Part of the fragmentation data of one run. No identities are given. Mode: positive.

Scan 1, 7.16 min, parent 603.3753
103.047 10
118.086 8
136.002 11
142.014 8
151.994 8
171.079 12
186.006 9
200.013 8
205.080 8
208.043 9
210.038 11
237.233 8
264.163 8
271.261 11
293.185 9
308.140 34
309.158 16
313.175 100
314.181 21
317.239 8
329.169 9
331.180 13
431.259 8
474.326 10
562.363 19
563.370 17
563.414 14
601.407 12

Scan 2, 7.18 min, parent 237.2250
91.053 5
95.086 7
97.064 3
107.088 8
109.102 12
111.080 11
111.118 8
121.102 19
123.116 17
125.096 6
129.133 4
135.117 33
136.120 4
137.132 13
138.135 5
139.111 5
139.145 5
141.129 7
149.133 9
153.131 4
163.072 3
163.147 11
165.165 4
167.138 4
177.162 6
219.211 67
220.212 27
237.222 100

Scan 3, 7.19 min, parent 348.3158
165.161 3
221.224 5
239.237 89
240.240 18
241.243 4
257.246 12
313.274 100
314.276 24
315.275 6
326.163 3
331.286 9
332.285 4

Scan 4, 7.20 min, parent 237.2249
91.057 7
95.086 9
107.089 12
108.086 6
109.102 11
111.080 6
111.115 7
119.082 7
121.101 18
122.104 11
123.116 18
125.132 8
127.112 6
135.115 20
136.118 7
137.131 18
139.149 7
141.127 9
149.133 29
151.151 7
152.070 8
164.148 6
177.167 6
181.160 7
201.167 6
219.212 95
220.213 20
237.222 100

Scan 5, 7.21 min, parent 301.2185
95.047 7
95.084 7
97.103 7
107.085 11
111.119 7
123.085 7
139.150 10
141.068 7
151.109 10
167.180 8
169.155 12
181.162 7
199.167 8
209.114 8
217.203 12
219.209 7
222.225 14
248.235 8
253.216 9
262.231 7
271.227 15
280.214 7
281.175 7
282.282 7
283.177 7
283.267 10
299.196 28
301.214 100

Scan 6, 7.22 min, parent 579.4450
97.063 8
98.102 7
131.988 10
139.082 7
149.131 8
151.150 8
154.977 7
179.068 15
191.137 7
207.107 9
211.135 7
213.173 7
219.177 12
248.134 9
248.166 8
273.259 8
293.178 21
299.195 27
300.197 10
301.214 100
302.216 33
304.260 8
311.188 18
313.190 7
316.199 7
421.203 7
513.353 8
577.326 19

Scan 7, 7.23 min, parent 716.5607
118.092 8
120.104 8
121.097 7
127.148 7
133.085 14
140.891 8
177.114 8
211.094 7
211.132 9
221.136 9
259.204 9
265.166 7
283.262 8
306.161 7
311.198 7
335.191 8
353.212 8
372.238 7
387.269 9
391.302 9
419.246 8
465.232 7
683.124 8
699.524 18
700.538 24
701.538 8
713.393 8
716.552 100

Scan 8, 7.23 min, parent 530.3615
105.073 19
199.102 18
223.139 19
235.137 18
236.939 17
244.186 17
249.150 19
263.156 17
287.145 17
287.192 24
313.213 92
314.221 29
319.187 37
327.232 40
336.215 17
354.255 17
355.218 27
359.218 20
371.256 32
372.256 27
387.258 19
397.269 40
411.287 100
412.296 33
455.313 22
469.301 19
527.318 24
530.356 73

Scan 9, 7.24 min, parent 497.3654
105.038 5
119.086 6
125.136 6
135.113 7
167.142 5
177.094 7
183.070 5
193.988 5
199.176 4
205.197 4
221.902 4
273.170 5
283.171 3
283.221 6
369.306 6
381.271 5
414.307 5
433.342 4
449.249 4
451.345 5
461.430 5
464.432 5
465.335 5
477.328 3
479.343 4
494.343 3
495.339 16
497.358 100

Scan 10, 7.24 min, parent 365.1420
105.034 87
151.094 40
167.942 49
175.113 43
177.001 51
227.130 55
267.268 51
299.192 66
317.198 28
363.246 100

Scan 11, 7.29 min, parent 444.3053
95.084 5
107.087 5
109.101 5
111.045 5
125.098 5
133.088 5
142.090 6
148.982 5
151.096 20
173.999 5
190.005 4
191.017 5
243.223 6
289.211 6
292.224 5
299.192 5
306.217 5
347.315 100
348.318 20
349.320 6
355.266 6
365.327 5
384.176 5
399.215 5
399.286 5
404.311 5
427.345 5
441.249 5

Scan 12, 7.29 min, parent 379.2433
105.033 3
106.043 3
118.084 3
177.069 6
178.077 4
187.024 3
203.071 7
204.080 17
205.083 8
232.075 27
233.076 8
250.085 100
251.090 11
252.091 4
299.147 8
317.157 6
335.178 6
353.180 5

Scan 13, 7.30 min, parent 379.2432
189.006 4
203.073 11
204.082 13
205.079 5
232.075 24
233.080 7
250.086 100
251.089 16
317.161 5
335.162 4
353.182 4

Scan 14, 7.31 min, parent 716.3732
102.070 7
105.034 18
123.042 15
141.115 7
177.090 100
178.096 18
188.069 9
191.042 8
193.098 9
201.083 8
237.215 8
245.112 8
260.069 10
264.121 8
311.311 8
338.022 9
355.268 14
356.264 8
356.313 9
377.196 42
378.193 13
442.294 8
505.242 14
553.342 8
577.303 15
699.338 9
714.440 9
716.364 30

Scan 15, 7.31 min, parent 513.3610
142.942 10
148.079 5
161.060 6
177.092 8
229.199 5
244.151 5
247.124 7
261.160 5
277.144 6
278.161 6
289.184 5
311.237 7
314.797 5
343.221 6
355.275 9
359.219 5
374.285 6
397.270 41
398.269 6
426.047 6
429.287 9
437.301 16
455.312 20
471.234 7
472.239 10
496.354 6
511.341 16
513.354 100

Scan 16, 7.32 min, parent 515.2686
136.088 3
177.089 4
178.092 3
193.125 3
205.123 3
207.091 3
209.152 3
210.154 3
237.107 3
239.175 3
277.217 3
381.288 3
386.233 3
397.271 25
398.277 7
399.276 3
399.306 3
411.288 4
414.311 3
437.295 5
439.277 6
440.284 5
455.314 16
456.315 4
495.340 5
512.338 5
513.353 47
515.261 100

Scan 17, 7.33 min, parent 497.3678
111.120 14
125.132 13
133.086 19
142.045 13
160.085 13
169.052 13
177.107 21
191.103 15
200.013 14
221.145 15
239.163 14
257.255 15
283.175 77
284.175 14
285.275 23
286.279 37
329.209 14
329.304 13
330.314 17
364.792 13
391.343 15
413.304 14
414.322 31
415.326 27
479.393 100
480.401 38
481.405 13
495.343 63

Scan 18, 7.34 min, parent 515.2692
105.034 5
123.048 4
142.937 4
167.149 5
177.089 8
207.099 5
283.266 6
284.266 9
303.198 6
321.165 4
347.259 4
356.264 4
371.249 4
395.312 5
396.308 4
397.270 38
398.273 11
399.278 5
435.302 4
436.396 6
439.277 5
454.310 6
455.313 17
456.314 7
495.352 4
513.195 4
513.354 72
515.263 100

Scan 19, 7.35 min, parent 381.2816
128.064 6
144.982 4
146.989 4
156.140 5
175.974 5
199.061 5
210.038 5
214.930 5
224.052 5
232.081 4
233.078 8
245.190 5
258.133 5
261.253 5
317.211 6
334.170 5
337.149 5
351.764 5
379.283 100
379.391 6

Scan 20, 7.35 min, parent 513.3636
142.936 26
147.079 21
201.125 20
247.171 20
249.138 23
257.140 20
259.134 30
329.213 21
341.243 20
357.191 21
371.252 32
386.214 24
391.275 20
397.268 100
398.276 32
399.241 20
411.294 36
430.297 32
431.284 20
436.405 41
438.306 28
439.281 34
440.283 27
454.298 42
455.318 66
456.312 48
481.341 26
511.338 33

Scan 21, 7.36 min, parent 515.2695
137.024 7
142.939 16
145.101 7
177.090 23
203.106 7
259.129 9
275.204 8
283.261 8
295.237 10
329.209 9
347.213 9
354.253 12
371.257 11
386.239 7
391.340 12
397.273 38
398.277 16
399.279 11
411.288 10
435.310 7
436.398 18
437.398 11
439.272 8
439.318 8
454.302 9
455.311 34
512.384 7
513.355 100

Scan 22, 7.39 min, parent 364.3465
103.057 38
107.074 40
110.065 46
112.987 37
116.984 46
127.148 37
131.083 42
133.087 42
151.096 100
152.994 29
168.995 40
193.052 46
213.016 38
243.096 40
251.052 42
257.146 37
264.286 38
293.109 31
295.122 35
303.226 35
304.258 44
325.205 35
327.293 25
334.202 46
338.223 46
343.173 37
347.315 62
348.335 33

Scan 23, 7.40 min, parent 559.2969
107.012 36
123.039 93
135.120 43
142.106 41
142.940 71
153.045 43
165.087 34
195.062 45
205.046 34
221.121 34
237.071 55
239.088 43
245.115 36
251.232 38
265.088 38
266.099 36
267.155 36
287.830 38
347.256 43
409.200 38
439.052 38
439.344 48
455.328 100
515.265 50
538.483 36
556.280 40
556.374 36
557.409 55

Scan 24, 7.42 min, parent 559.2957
107.012 21
111.079 23
123.045 24
142.939 74
191.103 29
199.973 25
234.160 23
242.963 23
243.120 41
248.163 21
261.196 24
344.224 21
347.250 38
349.266 27
357.210 23
411.312 30
429.325 31
435.306 38
440.371 22
455.339 100
456.332 32
479.330 32
480.427 73
481.422 30
521.338 38
556.439 26
557.379 29
557.536 23

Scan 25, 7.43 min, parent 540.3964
91.054 4
93.857 4
95.085 4
96.092 4
101.059 5
107.086 4
123.040 6
125.097 4
139.073 5
143.104 3
151.109 4
165.094 4
190.139 3
191.182 4
199.173 4
217.207 3
233.232 5
251.237 9
269.247 5
285.185 5
306.190 7
339.153 3
457.350 100
457.420 4
458.352 30
459.350 16
460.360 5
540.389 47

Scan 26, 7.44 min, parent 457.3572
95.084 39
113.061 63
117.083 41
140.113 37
149.097 49
155.083 37
160.123 37
169.122 37
175.148 37
183.135 39
187.103 41
187.138 37
196.179 51
229.157 41
257.220 49
293.160 43
311.257 80
341.199 47
355.302 57
363.289 41
383.280 39
413.184 41
423.317 65
424.314 41
437.374 51
439.346 39
454.303 69
455.309 100

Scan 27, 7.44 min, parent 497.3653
119.093 4
173.093 4
177.126 4
191.103 4
199.148 4
207.132 5
214.863 4
220.953 4
221.133 3
245.221 3
247.165 3
269.238 3
272.251 5
305.147 4
311.090 4
313.257 4
337.222 4
371.254 6
381.276 9
382.280 4
413.316 4
424.294 4
439.320 9
465.346 4
477.106 3
479.352 7
495.343 38
497.358 100

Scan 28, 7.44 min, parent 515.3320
133.085 21
142.941 10
155.066 10
159.101 8
177.093 21
177.113 22
179.105 9
208.106 9
213.040 8
239.149 29
240.151 8
245.112 8
269.094 8
295.237 8
315.227 9
354.251 21
361.231 9
371.256 18
381.283 8
397.279 15
398.274 18
433.301 9
435.366 100
436.377 28
455.313 27
497.974 9
512.328 15
513.355 81

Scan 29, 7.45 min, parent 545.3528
97.065 14
122.037 17
123.041 100
137.098 17
151.111 14
159.013 14
165.088 22
189.129 15
191.105 25
206.069 14
209.078 14
239.092 14
243.175 30
252.140 17
253.044 14
259.172 15
263.239 20
285.179 22
287.198 15
311.149 73
314.219 17
327.224 19
355.223 18
371.257 15
414.249 17
418.717 14
531.461 20
543.507 17

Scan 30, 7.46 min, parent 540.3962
97.101 7
106.073 7
109.103 7
121.100 8
137.132 7
138.134 9
139.113 7
148.130 9
151.074 7
155.101 8
161.131 8
181.047 7
189.132 7
201.176 7
213.176 7
239.142 7
251.239 18
253.256 7
271.202 7
306.191 10
337.194 7
445.398 7
457.350 100
458.357 43
459.361 10
460.363 11
501.473 10
540.388 47

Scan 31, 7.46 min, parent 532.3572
149.101 10
187.152 12
191.102 16
234.165 10
239.150 12
255.083 9
257.180 15
288.208 11
297.233 16
316.245 9
331.223 11
355.229 14
355.273 11
385.241 11
397.271 70
398.278 52
413.263 10
435.368 100
436.372 21
437.367 10
439.283 12
452.392 40
453.400 13
454.304 10
455.305 12
471.328 9
529.348 92
530.352 55

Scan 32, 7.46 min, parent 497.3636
124.122 4
151.113 5
153.053 5
175.115 5
201.864 4
207.041 4
207.092 5
223.047 4
237.800 4
248.175 4
257.235 8
259.159 5
283.169 4
287.287 4
355.269 4
356.271 4
357.263 4
372.241 4
381.280 8
409.303 4
413.134 4
423.282 5
439.319 5
459.365 4
479.340 6
480.398 3
495.341 26
497.358 100

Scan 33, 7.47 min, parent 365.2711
95.087 51
109.099 42
137.061 49
164.997 49
180.112 47
191.141 56
205.157 42
212.017 53
213.037 47
220.064 49
235.129 62
241.085 51
243.096 100
289.248 44
293.235 49
303.150 40
306.242 42
319.196 82
325.167 38
326.186 47
337.198 38
338.217 40
365.270 40

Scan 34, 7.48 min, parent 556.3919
95.087 7
107.010 7
109.101 10
124.124 7
132.102 17
133.085 12
139.110 7
141.091 6
142.938 12
163.148 8
180.115 7
191.081 9
195.125 7
213.048 8
239.086 10
247.139 6
261.178 7
283.169 10
322.182 10
327.197 7
479.326 8
479.393 14
497.344 7
521.346 7
539.433 7
553.445 10
554.417 13
556.384 100

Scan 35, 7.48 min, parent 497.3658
105.036 17
145.096 19
189.170 26
205.114 20
207.102 36
219.124 21
241.132 18
243.124 17
244.916 21
259.169 17
260.162 20
265.172 17
266.167 23
307.081 17
356.271 22
381.291 21
390.170 17
399.278 19
415.343 21
439.325 21
441.371 18
465.333 22
478.457 19
479.344 20
479.395 57
480.390 49
481.344 22
495.346 100

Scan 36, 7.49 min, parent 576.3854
223.100 6
223.172 6
229.163 6
245.118 6
252.131 6
283.170 11
285.277 10
307.197 17
314.299 6
317.154 6
322.161 7
325.206 18
326.209 7
330.303 6
347.314 9
357.270 6
479.395 47
480.403 6
481.399 10
483.336 6
496.417 100
497.420 24
498.423 13
501.380 9
533.075 7
541.407 6
574.347 8
574.835 7

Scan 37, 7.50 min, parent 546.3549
123.041 89
124.046 16
125.056 15
141.054 18
153.055 16
165.085 24
192.099 14
195.070 14
200.117 16
208.101 14
211.109 14
212.098 14
217.119 16
243.169 55
287.195 41
311.145 95
312.155 20
313.215 41
327.224 14
346.198 16
357.233 16
371.360 16
411.164 15
415.275 16
425.748 15
456.281 16
544.355 21
546.354 100

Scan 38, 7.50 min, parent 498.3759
133.092 38
153.018 36
177.094 64
243.236 38
247.243 38
249.153 36
249.816 42
255.094 42
265.175 44
283.174 38
284.182 44
285.272 36
328.239 40
342.255 36
345.239 44
395.297 36
400.284 40
409.260 40
413.300 38
414.299 36
450.203 44
477.349 40
479.266 38
479.343 49
479.390 76
480.360 45
495.348 100
496.348 53

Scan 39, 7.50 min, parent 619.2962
117.965 17
119.090 17
141.113 20
142.111 18
157.108 19
177.112 17
209.008 17
233.949 19
249.159 19
281.250 19
307.198 20
308.200 18
318.288 17
325.204 44
326.213 26
327.224 18
361.197 25
479.393 19
523.424 32
540.446 100
541.460 48
548.331 18
575.432 23
576.430 28
577.274 19
577.455 23
616.568 91
617.590 24

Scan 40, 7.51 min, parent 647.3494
141.115 16
142.116 7
142.936 12
145.106 7
151.032 12
195.056 9
207.058 7
221.071 8
237.073 10
243.116 9
283.107 8
307.199 8
325.207 11
355.262 10
391.274 9
439.350 10
501.342 7
527.392 100
528.396 38
543.372 13
559.286 10
563.437 13
564.426 10
567.384 18
585.402 9
602.427 10
644.601 9
645.421 21

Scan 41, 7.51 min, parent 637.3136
95.085 6
117.075 5
147.076 6
147.117 17
163.016 5
175.014 6
187.013 6
225.151 6
227.054 9
239.048 7
240.049 8
275.168 5
277.084 6
284.986 5
337.024 22
338.025 9
339.171 7
355.041 6
367.245 5
393.080 8
525.187 8
561.385 5
581.243 24
582.247 9
583.265 8
597.409 7
635.420 6
637.308 100

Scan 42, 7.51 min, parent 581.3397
93.065 5
131.083 8
133.030 5
135.118 5
154.011 6
180.019 6
190.968 5
244.229 6
271.221 6
286.290 5
313.046 5
313.210 27
314.215 9
315.221 5
315.262 5
326.225 8
345.110 7
425.223 5
473.231 6
497.353 6
498.430 5
501.373 100
501.868 5
502.379 55
503.382 9
503.441 5
513.345 8
514.365 8

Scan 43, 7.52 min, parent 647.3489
142.938 3
151.035 2
193.048 1
195.057 2
221.072 1
237.069 2
239.087 4
243.119 2
265.101 2
283.109 2
287.145 1
307.193 1
309.128 1
337.102 1
348.256 1
367.292 1
391.276 1
439.335 1
479.330 1
483.357 1
499.362 1
527.391 15
528.391 5
543.380 2
567.388 2
568.472 1
569.476 1
647.340 100

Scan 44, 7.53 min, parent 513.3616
109.097 11
120.088 12
123.042 12
141.129 10
166.161 11
214.173 12
217.118 17
242.201 12
245.154 10
258.222 10
258.251 13
261.141 14
309.275 14
327.192 11
327.261 18
341.228 11
354.245 31
355.238 18
371.256 56
372.260 20
397.271 30
415.276 15
423.276 12
439.270 18
455.314 47
495.355 12
511.336 100
511.396 17

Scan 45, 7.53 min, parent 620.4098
95.085 7
113.108 6
163.985 6
177.115 7
195.067 7
208.058 6
209.014 7
231.221 8
241.243 7
247.036 6
297.221 7
301.282 7
318.210 9
327.207 9
331.207 7
350.393 7
351.228 7
357.424 7
523.416 26
524.418 8
540.444 100
541.449 34
542.451 15
545.403 56
572.502 6
617.378 7
617.556 12
618.568 9

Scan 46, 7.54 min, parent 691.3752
107.011 2
137.108 2
142.934 4
155.130 3
159.085 2
177.047 2
177.112 2
195.057 2
221.076 2
239.089 6
243.120 6
287.150 3
309.133 3
331.174 2
365.140 3
527.388 2
568.474 2
571.420 17
572.418 5
573.425 2
587.414 2
591.449 3
592.438 3
611.399 3
612.491 2
613.476 2
650.495 2
691.366 100

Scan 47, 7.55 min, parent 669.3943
109.101 3
130.099 6
141.120 3
143.106 3
146.092 4
186.103 3
209.155 4
266.842 3
277.071 3
283.264 7
285.279 3
327.156 3
331.207 3
345.221 4
367.169 3
545.400 20
546.404 8
547.419 3
569.443 3
585.484 4
586.477 8
587.479 8
588.115 5
588.602 3
589.428 100
590.433 45
591.427 4

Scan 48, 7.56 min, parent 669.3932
105.069 4
112.087 4
125.056 4
131.097 4
137.098 4
183.116 4
205.063 3
209.083 5
219.130 4
231.142 4
283.261 9
305.157 4
317.257 4
406.369 5
436.386 4
441.262 5
455.254 4
545.404 6
560.328 4
584.474 5
586.476 5
589.429 100
590.429 43
591.430 16
592.446 5
653.474 3
666.356 6
667.424 4

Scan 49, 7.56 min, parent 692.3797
119.084 14
133.087 16
142.939 14
155.133 26
193.054 14
198.125 15
221.137 17
239.086 47
243.119 22
254.146 16
269.287 15
287.150 14
334.151 14
341.768 14
348.249 16
365.134 22
391.274 20
500.369 19
527.390 16
565.375 14
571.416 100
572.425 45
587.419 15
590.446 15
611.420 32
611.461 20
612.417 18
689.473 20

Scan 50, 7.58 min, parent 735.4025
155.064 3
173.156 3
175.130 2
237.080 2
239.087 4
264.234 2
265.160 2
283.118 4
287.146 4
309.271 2
348.201 3
374.181 2
409.308 2
457.182 2
488.139 2
492.307 2
524.818 2
571.417 3
615.443 22
616.446 11
617.450 3
633.447 4
634.453 9
635.460 8
649.624 3
655.499 4
733.479 3
735.393 100

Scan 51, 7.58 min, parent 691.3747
142.937 6
151.114 6
155.123 6
195.053 6
197.152 6
212.985 6
222.077 6
239.088 9
277.124 5
285.272 7
295.192 6
309.135 9
395.314 7
405.949 7
440.365 6
553.287 7
569.453 6
571.421 23
572.425 9
589.431 9
590.415 7
591.413 6
611.478 16
612.487 8
649.568 6
683.457 7
689.429 7
691.367 100

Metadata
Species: Homo sapiens
Instrument: maXis
Preparation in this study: Skin swab extracts analysed by LC-MS/MS on a Bruker maXis qTOF; reference samples (standards, microbial cultures) run in the same way.
Study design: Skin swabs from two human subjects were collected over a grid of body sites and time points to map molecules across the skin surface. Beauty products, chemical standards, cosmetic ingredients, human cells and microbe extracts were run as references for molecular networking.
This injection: material: skin swab
Dataset: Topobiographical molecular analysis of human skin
